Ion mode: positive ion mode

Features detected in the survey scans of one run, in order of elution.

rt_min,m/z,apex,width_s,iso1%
8.75,144.978,1.0e1,4,-
8.75,130.007,1.0e1,5,-
8.76,258.888,1.2e1,9,-
8.78,114.975,1.6e1,6,-
8.78,101.009,4.1e0,3,-
8.79,112.959,1.7e1,8,-
8.79,127.963,4.1e0,5,-
8.80,102.022,1.3e1,5,-
8.81,100.014,7.1e0,3,-
8.81,147.969,7.1e0,7,-
8.81,242.888,6.1e0,6,-
8.82,149.956,7.1e0,3,-
8.82,101.507,4.1e0,6,-
8.83,115.966,2.2e1,20,-
8.83,156.963,1.3e1,2,-
8.84,101.011,7.1e0,4,-
8.85,145.927,1.1e1,8,-
8.86,158.002,1.4e1,4,-
8.87,137.969,9.1e0,5,-
8.87,102.502,3.0e0,6,-
8.88,114.968,1.1e1,4,-
8.88,127.971,5.1e0,3,-
8.89,111.978,2.2e1,7,-
8.89,115.970,1.8e1,5,-
8.89,102.035,8.1e0,4,-
8.89,113.019,7.2e0,5,-
8.89,371.324,2.0e0,4,-
8.90,143.961,1.8e1,5,-
8.90,258.884,1.7e1,6,-
8.91,153.976,1.2e1,4,-
8.91,242.896,5.1e0,2,-
8.92,159.965,1.6e1,4,-
8.92,303.890,1.1e1,5,27
8.94,100.957,3.0e0,3,-
8.95,117.937,6.1e0,9,-
8.95,391.779,4.1e0,6,-
8.96,101.513,3.0e0,5,-
8.96,112.959,1.4e1,5,-
8.97,156.971,1.8e1,6,-
8.97,112.518,1.2e1,6,-
